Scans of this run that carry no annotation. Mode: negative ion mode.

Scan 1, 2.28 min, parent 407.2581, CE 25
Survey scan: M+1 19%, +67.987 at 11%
peak_list <- data.frame(moz = c(78.958, 110.984, 167.011, 174.955, 207.806, 213.973, 239.238, 239.263, 270.893, 301.942, 339.202, 375.231, 401.114, 407.258),
  intensity = c(5.84, 16.71, 37.82, 0.96, 0.73, 2.41, 11.20, 1.22, 1.13, 0.95, 1.28, 1.63, 0.92, 100.00))

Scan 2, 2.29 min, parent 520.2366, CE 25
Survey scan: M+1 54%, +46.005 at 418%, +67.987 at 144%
peak_list <- data.frame(moz = c(112.985, 164.927, 174.956, 180.973, 223.965, 239.239, 248.961, 279.993, 295.266, 316.890, 375.232, 436.285, 462.303, 520.238),
  intensity = c(15.82, 84.96, 5.97, 5.35, 66.99, 4.36, 5.74, 21.78, 38.82, 5.40, 5.88, 17.97, 16.89, 100.00))

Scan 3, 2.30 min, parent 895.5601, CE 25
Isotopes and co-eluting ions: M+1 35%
peak_list <- data.frame(moz = c(196.038, 214.111, 259.716, 398.480, 419.842, 436.285),
  intensity = c(10.33, 16.06, 5.23, 5.01, 5.20, 100.00))

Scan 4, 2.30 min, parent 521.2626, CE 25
peak_list <- data.frame(moz = c(112.985, 164.927, 180.973, 196.038, 213.913, 223.964, 248.902, 248.962, 296.269, 301.903, 316.889, 316.952, 436.284, 463.305),
  intensity = c(60.16, 41.28, 15.76, 17.83, 25.20, 24.45, 9.65, 13.05, 18.87, 13.79, 10.39, 10.94, 100.00, 11.69))

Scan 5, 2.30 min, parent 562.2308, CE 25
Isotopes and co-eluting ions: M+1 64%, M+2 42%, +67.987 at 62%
peak_list <- data.frame(moz = c(78.369, 116.685, 232.457, 436.288, 494.243),
  intensity = c(15.58, 16.59, 16.70, 100.00, 58.54))

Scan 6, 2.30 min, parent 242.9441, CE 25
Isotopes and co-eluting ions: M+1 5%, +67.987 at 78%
peak_list <- data.frame(moz = c(146.961, 148.957, 174.956),
  intensity = c(26.07, 1.09, 100.00))

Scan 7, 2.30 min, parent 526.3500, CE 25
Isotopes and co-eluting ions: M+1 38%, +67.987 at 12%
peak_list <- data.frame(moz = c(112.062, 174.955, 216.907, 458.268, 466.332, 480.249),
  intensity = c(3.25, 5.79, 5.12, 5.30, 100.00, 44.56))

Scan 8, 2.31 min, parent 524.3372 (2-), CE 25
peak_list <- data.frame(moz = c(77.078, 111.220, 142.834, 143.690, 152.995, 174.956, 213.941, 213.963, 304.915, 437.266, 464.316, 478.255),
  intensity = c(4.75, 5.51, 6.69, 5.16, 23.69, 15.21, 11.40, 10.86, 15.73, 32.25, 100.00, 8.45))

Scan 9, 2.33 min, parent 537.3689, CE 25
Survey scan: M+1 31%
peak_list <- data.frame(moz = c(112.985, 168.043, 193.101, 309.282, 477.349, 491.210),
  intensity = c(9.39, 7.90, 8.83, 9.03, 100.00, 21.18))

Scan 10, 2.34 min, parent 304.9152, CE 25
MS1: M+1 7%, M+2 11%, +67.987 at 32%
peak_list <- data.frame(moz = c(146.961, 174.956, 248.925, 276.921, 304.915),
  intensity = c(17.94, 100.00, 1.44, 1.27, 3.82))

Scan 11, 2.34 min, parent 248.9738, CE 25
peak_list <- data.frame(moz = c(112.985, 136.910, 136.932, 180.912, 180.923, 180.973, 198.924, 213.767, 248.974),
  intensity = c(88.82, 1.34, 1.70, 15.44, 6.67, 1.86, 1.11, 2.49, 100.00))

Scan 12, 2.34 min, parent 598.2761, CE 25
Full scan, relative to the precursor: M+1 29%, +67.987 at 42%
peak_list <- data.frame(moz = c(167.093, 174.957, 196.038, 214.216, 462.301, 530.283),
  intensity = c(5.30, 5.37, 6.90, 12.18, 100.00, 16.43))

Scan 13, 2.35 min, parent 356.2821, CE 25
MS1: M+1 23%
peak_list <- data.frame(moz = c(112.986, 116.034, 174.956, 248.902, 288.939, 356.281),
  intensity = c(13.27, 100.00, 42.58, 16.17, 41.53, 68.55))

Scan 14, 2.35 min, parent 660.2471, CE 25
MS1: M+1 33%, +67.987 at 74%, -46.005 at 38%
peak_list <- data.frame(moz = c(112.984, 132.075, 174.956, 223.964, 301.950, 304.917, 546.253, 614.241),
  intensity = c(17.48, 8.92, 12.13, 15.72, 8.96, 13.62, 100.00, 11.18))

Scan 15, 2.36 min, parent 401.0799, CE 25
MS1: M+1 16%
peak_list <- data.frame(moz = c(112.985, 117.055, 174.955, 204.933, 248.906, 264.940, 265.254, 301.216, 313.100, 331.111, 357.090),
  intensity = c(75.88, 10.78, 19.31, 11.97, 14.75, 13.07, 24.05, 11.45, 49.27, 100.00, 78.56))

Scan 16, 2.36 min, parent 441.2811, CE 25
peak_list <- data.frame(moz = c(113.071, 174.956, 242.893, 304.915, 363.304, 407.293, 441.280),
  intensity = c(6.27, 100.00, 4.51, 81.84, 30.10, 26.59, 6.41))

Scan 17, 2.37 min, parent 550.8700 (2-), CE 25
peak_list <- data.frame(moz = c(148.254, 188.100, 278.916, 289.629, 346.904, 414.893, 474.073, 490.334, 491.336, 723.370, 970.619, 1068.375),
  intensity = c(7.53, 7.28, 100.00, 7.65, 30.71, 16.72, 8.10, 32.13, 21.42, 8.19, 9.80, 8.36))

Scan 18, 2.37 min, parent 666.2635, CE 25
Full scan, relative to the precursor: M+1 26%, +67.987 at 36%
peak_list <- data.frame(moz = c(112.985, 149.019, 242.945, 462.301, 530.286, 596.629),
  intensity = c(19.86, 7.23, 7.09, 100.00, 20.29, 7.39))

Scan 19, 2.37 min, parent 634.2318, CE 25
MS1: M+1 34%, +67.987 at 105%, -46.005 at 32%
peak_list <- data.frame(moz = c(112.985, 119.057, 171.102, 174.957, 217.945, 255.233, 294.886, 304.915, 520.240, 588.233, 634.224),
  intensity = c(13.01, 9.19, 100.00, 10.89, 12.90, 29.15, 19.24, 11.43, 72.56, 12.79, 12.96))

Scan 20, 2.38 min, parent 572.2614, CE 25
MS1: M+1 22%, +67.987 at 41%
peak_list <- data.frame(moz = c(112.985, 174.957, 196.038, 202.769, 216.002, 284.935, 300.912, 302.681, 307.265, 407.775, 434.674, 436.284),
  intensity = c(6.98, 16.77, 11.13, 6.90, 8.59, 11.24, 8.04, 6.62, 15.21, 7.37, 7.38, 100.00))

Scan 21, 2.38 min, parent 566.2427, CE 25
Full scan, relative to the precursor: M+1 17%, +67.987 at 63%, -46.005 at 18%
peak_list <- data.frame(moz = c(112.986, 130.982, 154.022, 164.927, 223.965, 271.069, 281.250, 294.886, 300.316, 304.914, 421.455, 436.284, 506.324, 520.239),
  intensity = c(14.77, 13.79, 14.48, 25.17, 30.88, 13.79, 100.00, 32.32, 13.27, 19.23, 13.73, 17.54, 64.06, 99.41))

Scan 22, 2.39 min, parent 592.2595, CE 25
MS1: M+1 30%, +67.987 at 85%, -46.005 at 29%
peak_list <- data.frame(moz = c(164.927, 174.956, 223.964, 252.914, 304.914, 307.265, 388.892, 546.253, 589.592, 592.255),
  intensity = c(25.24, 16.14, 32.71, 9.77, 16.24, 11.76, 8.89, 100.00, 8.25, 13.72))

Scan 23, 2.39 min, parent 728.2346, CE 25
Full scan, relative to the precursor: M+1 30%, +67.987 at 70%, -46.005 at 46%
peak_list <- data.frame(moz = c(112.985, 173.130, 174.956, 217.928, 257.737, 273.712, 546.254, 614.242, 699.561, 710.756),
  intensity = c(28.44, 23.21, 36.74, 26.93, 20.20, 20.68, 100.00, 50.78, 21.77, 22.55))

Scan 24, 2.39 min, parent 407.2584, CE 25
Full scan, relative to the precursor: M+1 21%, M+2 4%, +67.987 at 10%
peak_list <- data.frame(moz = c(78.958, 110.984, 167.011, 213.959, 239.239, 270.885, 301.904, 363.302, 375.231, 378.215, 407.258),
  intensity = c(8.61, 15.08, 37.92, 6.46, 11.14, 3.75, 2.31, 3.18, 2.39, 2.01, 100.00))

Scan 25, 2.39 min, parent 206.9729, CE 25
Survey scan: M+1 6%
peak_list <- data.frame(moz = c(118.992, 162.983, 206.973),
  intensity = c(14.28, 100.00, 51.03))

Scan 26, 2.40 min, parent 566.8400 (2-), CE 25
peak_list <- data.frame(moz = c(116.039, 185.630, 214.619, 214.640, 277.218, 278.915, 281.250, 294.888, 304.916, 346.903, 362.878, 494.643, 819.945, 1048.458),
  intensity = c(21.01, 22.40, 25.49, 35.96, 20.83, 54.59, 46.34, 100.00, 56.01, 20.95, 25.49, 21.92, 22.91, 21.66))

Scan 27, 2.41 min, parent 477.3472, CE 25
peak_list <- data.frame(moz = c(78.958, 88.063, 154.062, 157.106, 168.043, 204.000, 274.947, 278.915, 409.275, 452.959, 477.348),
  intensity = c(9.95, 8.39, 14.00, 9.12, 22.73, 13.87, 8.32, 26.61, 39.60, 9.65, 100.00))

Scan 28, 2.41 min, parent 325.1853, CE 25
peak_list <- data.frame(moz = c(108.923, 146.961, 174.956, 178.950, 186.794, 189.008, 256.864, 279.857, 325.185),
  intensity = c(5.93, 12.09, 12.54, 4.53, 4.63, 25.76, 6.51, 7.22, 100.00))

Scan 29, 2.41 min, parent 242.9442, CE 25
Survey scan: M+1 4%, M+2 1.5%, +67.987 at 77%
peak_list <- data.frame(moz = c(146.961, 148.956, 174.956),
  intensity = c(26.20, 1.41, 100.00))

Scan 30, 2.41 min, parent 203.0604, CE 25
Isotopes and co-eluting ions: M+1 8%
peak_list <- data.frame(moz = c(79.914, 114.938, 115.920, 118.966, 146.961, 156.956, 156.999, 158.997, 161.013, 175.066, 184.951, 201.045, 203.060),
  intensity = c(1.21, 7.32, 2.01, 7.88, 2.40, 1.60, 5.85, 3.94, 100.00, 1.80, 1.74, 2.12, 21.86))

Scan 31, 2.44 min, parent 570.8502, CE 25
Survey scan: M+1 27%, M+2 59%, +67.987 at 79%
peak_list <- data.frame(moz = c(158.184, 174.956, 260.851, 304.915, 434.873, 435.288),
  intensity = c(10.43, 43.14, 8.97, 100.00, 35.86, 13.20))

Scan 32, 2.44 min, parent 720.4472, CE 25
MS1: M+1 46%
peak_list <- data.frame(moz = c(102.956, 112.985, 171.103, 281.248, 285.135, 390.960, 575.389, 660.431),
  intensity = c(19.78, 25.44, 100.00, 91.11, 20.45, 24.46, 22.22, 36.33))

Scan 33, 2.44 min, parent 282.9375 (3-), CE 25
peak_list <- data.frame(moz = c(108.980, 146.961, 152.978, 174.957, 214.949, 262.615, 334.816, 427.092),
  intensity = c(14.78, 100.00, 26.46, 18.44, 29.42, 14.88, 14.70, 13.48))

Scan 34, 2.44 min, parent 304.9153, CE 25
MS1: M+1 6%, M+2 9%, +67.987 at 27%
peak_list <- data.frame(moz = c(146.961, 174.956, 276.921, 304.915),
  intensity = c(17.92, 100.00, 1.56, 3.44))

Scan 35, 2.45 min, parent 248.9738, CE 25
peak_list <- data.frame(moz = c(112.985, 136.910, 180.912, 180.923, 180.973, 198.926, 215.180, 248.974),
  intensity = c(94.14, 1.72, 15.25, 8.69, 3.04, 1.12, 1.25, 100.00))

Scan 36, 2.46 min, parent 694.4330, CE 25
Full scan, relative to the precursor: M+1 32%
peak_list <- data.frame(moz = c(116.153, 171.103, 215.066, 216.253, 255.235, 480.317, 634.415, 639.844),
  intensity = c(8.05, 100.00, 21.78, 7.93, 38.48, 8.51, 39.14, 9.01))

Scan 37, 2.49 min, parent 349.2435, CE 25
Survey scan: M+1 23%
peak_list <- data.frame(moz = c(96.959, 112.985, 117.912, 133.907, 146.962, 212.933, 214.811, 214.831, 218.982, 290.936, 302.937, 320.947, 349.243),
  intensity = c(3.81, 2.25, 1.89, 1.73, 2.59, 4.95, 2.33, 2.93, 2.93, 3.25, 4.49, 3.15, 100.00))

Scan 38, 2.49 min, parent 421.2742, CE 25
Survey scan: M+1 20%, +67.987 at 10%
peak_list <- data.frame(moz = c(78.958, 110.985, 111.893, 118.861, 148.957, 164.886, 167.012, 174.956, 216.255, 216.945, 284.934, 301.908, 421.275),
  intensity = c(10.52, 13.82, 6.59, 5.55, 32.28, 6.10, 37.18, 9.45, 9.71, 60.40, 23.30, 7.21, 100.00))

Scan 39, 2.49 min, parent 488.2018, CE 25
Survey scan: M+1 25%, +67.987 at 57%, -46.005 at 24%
peak_list <- data.frame(moz = c(77.873, 174.956, 215.013, 216.944, 284.932, 398.204, 442.196),
  intensity = c(6.34, 7.89, 10.26, 19.20, 10.93, 6.64, 100.00))

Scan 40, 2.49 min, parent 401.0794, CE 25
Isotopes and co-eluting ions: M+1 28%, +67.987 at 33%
peak_list <- data.frame(moz = c(112.985, 180.973, 189.894, 196.887, 248.905, 264.875, 264.938, 265.151, 300.087, 313.099, 331.110, 333.000, 357.089, 369.313),
  intensity = c(62.74, 18.64, 9.81, 11.45, 18.97, 20.69, 15.54, 12.35, 10.74, 39.72, 100.00, 10.58, 64.79, 10.53))

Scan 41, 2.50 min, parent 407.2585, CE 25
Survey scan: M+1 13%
peak_list <- data.frame(moz = c(78.958, 110.985, 167.011, 174.954, 217.254, 239.239, 270.887, 350.883, 363.300, 407.258),
  intensity = c(6.90, 17.68, 38.60, 3.82, 5.38, 19.63, 4.95, 5.16, 5.51, 100.00))

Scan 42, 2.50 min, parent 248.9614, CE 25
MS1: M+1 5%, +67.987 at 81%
peak_list <- data.frame(moz = c(112.985, 136.909, 136.932, 154.974, 180.912, 180.924, 180.974, 198.922),
  intensity = c(100.00, 1.60, 1.74, 1.15, 17.67, 7.94, 2.85, 1.36))

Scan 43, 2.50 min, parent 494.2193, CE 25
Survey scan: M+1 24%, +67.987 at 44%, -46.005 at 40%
peak_list <- data.frame(moz = c(136.833, 213.938, 260.143, 280.266, 358.244, 380.225, 390.455, 426.223, 448.214, 455.806),
  intensity = c(18.96, 35.08, 17.47, 44.63, 100.00, 24.99, 21.59, 30.44, 28.78, 19.02))

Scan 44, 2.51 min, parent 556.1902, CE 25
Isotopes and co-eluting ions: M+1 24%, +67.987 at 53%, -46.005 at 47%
peak_list <- data.frame(moz = c(89.986, 94.933, 174.957, 216.945, 284.932, 304.917, 352.923, 442.197, 469.877),
  intensity = c(12.84, 11.63, 21.57, 28.86, 33.86, 12.57, 17.54, 100.00, 13.32))

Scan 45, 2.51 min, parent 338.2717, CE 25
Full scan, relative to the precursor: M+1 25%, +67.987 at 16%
peak_list <- data.frame(moz = c(100.530, 164.383, 174.937, 214.284, 277.825, 338.272),
  intensity = c(4.07, 4.06, 5.01, 12.84, 4.66, 100.00))

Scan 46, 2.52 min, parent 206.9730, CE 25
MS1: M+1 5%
peak_list <- data.frame(moz = c(118.992, 162.983, 206.973),
  intensity = c(14.58, 100.00, 47.95))

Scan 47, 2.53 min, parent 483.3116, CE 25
peak_list <- data.frame(moz = c(92.017, 148.957, 214.004, 278.916, 301.911, 306.925, 346.904, 415.323, 461.527, 483.310),
  intensity = c(6.17, 7.60, 14.22, 100.00, 10.35, 6.01, 7.70, 45.65, 7.34, 61.72))

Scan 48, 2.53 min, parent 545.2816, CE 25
peak_list <- data.frame(moz = c(239.753, 278.915, 408.875, 446.024, 545.282),
  intensity = c(5.83, 19.59, 14.32, 6.70, 100.00))

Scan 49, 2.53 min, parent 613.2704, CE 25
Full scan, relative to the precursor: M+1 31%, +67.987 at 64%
peak_list <- data.frame(moz = c(133.967, 164.194, 174.956, 262.825, 278.917, 323.018, 408.873, 545.282),
  intensity = c(14.11, 14.83, 28.93, 14.95, 18.40, 16.09, 49.44, 100.00))

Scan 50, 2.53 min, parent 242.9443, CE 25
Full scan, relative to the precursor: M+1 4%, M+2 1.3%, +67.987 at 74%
peak_list <- data.frame(moz = c(146.961, 148.956, 174.956),
  intensity = c(25.37, 1.97, 100.00))

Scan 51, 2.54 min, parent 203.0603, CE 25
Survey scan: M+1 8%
peak_list <- data.frame(moz = c(99.925, 113.060, 114.939, 115.920, 118.966, 156.956, 156.999, 158.997, 161.013, 175.065, 184.949, 201.043, 203.060),
  intensity = c(1.44, 1.38, 7.92, 1.75, 9.88, 1.87, 4.92, 7.02, 100.00, 1.77, 1.85, 1.96, 21.78))

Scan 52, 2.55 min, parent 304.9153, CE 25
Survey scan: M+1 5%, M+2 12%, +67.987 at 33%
peak_list <- data.frame(moz = c(146.961, 174.956, 248.925, 276.921, 304.915),
  intensity = c(15.94, 100.00, 1.19, 1.15, 3.20))

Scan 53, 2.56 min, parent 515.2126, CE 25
peak_list <- data.frame(moz = c(110.926, 174.956, 242.944, 310.871, 310.932, 423.220, 469.208, 515.214),
  intensity = c(3.98, 100.00, 55.96, 13.56, 9.50, 79.88, 73.00, 12.78))

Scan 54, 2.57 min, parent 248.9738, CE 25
peak_list <- data.frame(moz = c(112.985, 136.909, 136.932, 154.974, 180.912, 180.923, 180.973, 198.923, 248.974),
  intensity = c(87.45, 1.19, 1.12, 1.52, 14.22, 8.86, 2.90, 1.44, 100.00))

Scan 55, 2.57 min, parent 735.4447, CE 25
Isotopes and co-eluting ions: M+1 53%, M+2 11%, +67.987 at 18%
peak_list <- data.frame(moz = c(112.985, 114.037, 158.028, 174.056, 251.281, 255.114, 301.944, 496.550, 539.424, 620.380, 634.871, 657.468),
  intensity = c(12.15, 24.55, 14.78, 11.19, 6.14, 65.58, 7.25, 6.90, 51.37, 9.11, 6.54, 100.00))

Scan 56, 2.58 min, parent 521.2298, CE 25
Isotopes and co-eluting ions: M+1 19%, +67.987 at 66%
peak_list <- data.frame(moz = c(112.985, 174.956, 180.974, 213.849, 213.872, 248.901, 248.962, 307.277, 316.890, 351.267, 385.255, 407.239, 453.241),
  intensity = c(96.39, 15.31, 22.90, 23.51, 16.77, 11.80, 24.68, 14.97, 22.69, 100.00, 98.83, 43.31, 76.42))

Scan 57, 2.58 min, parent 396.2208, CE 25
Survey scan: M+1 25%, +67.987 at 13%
peak_list <- data.frame(moz = c(90.868, 100.967, 174.956, 191.929, 191.947, 316.107, 328.234, 392.684, 396.218),
  intensity = c(8.41, 33.13, 26.81, 13.33, 100.00, 9.52, 28.81, 9.30, 31.45))

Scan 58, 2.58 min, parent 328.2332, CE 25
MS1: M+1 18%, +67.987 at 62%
peak_list <- data.frame(moz = c(90.933, 146.923, 174.957, 191.946, 192.930, 197.061, 241.051, 260.047, 285.044, 299.084),
  intensity = c(10.24, 13.57, 45.43, 100.00, 12.40, 20.15, 21.04, 10.20, 13.78, 9.93))

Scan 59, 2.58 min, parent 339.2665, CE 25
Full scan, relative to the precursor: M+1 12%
peak_list <- data.frame(moz = c(126.905, 134.976, 144.969, 203.937, 235.927, 288.905, 295.278, 339.268),
  intensity = c(6.24, 3.58, 3.79, 5.09, 3.23, 4.50, 6.26, 100.00))

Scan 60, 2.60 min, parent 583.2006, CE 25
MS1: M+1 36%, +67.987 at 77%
peak_list <- data.frame(moz = c(101.995, 112.985, 116.093, 121.848, 174.956, 216.168, 242.944, 277.345, 310.934, 384.352, 423.221, 453.766, 469.208, 515.213),
  intensity = c(8.95, 8.71, 7.59, 7.97, 96.04, 13.02, 78.56, 7.94, 18.79, 8.11, 49.78, 9.26, 100.00, 57.47))

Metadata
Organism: Homo sapiens
Instrument: ABI Sciex 6600 TripleTOF
Preparation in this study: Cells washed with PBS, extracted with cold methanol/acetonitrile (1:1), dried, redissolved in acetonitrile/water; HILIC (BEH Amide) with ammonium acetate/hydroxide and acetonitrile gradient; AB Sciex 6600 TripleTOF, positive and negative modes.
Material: Cultured cells
Strain: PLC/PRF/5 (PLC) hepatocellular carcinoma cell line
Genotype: circLARP2 knockout
Sample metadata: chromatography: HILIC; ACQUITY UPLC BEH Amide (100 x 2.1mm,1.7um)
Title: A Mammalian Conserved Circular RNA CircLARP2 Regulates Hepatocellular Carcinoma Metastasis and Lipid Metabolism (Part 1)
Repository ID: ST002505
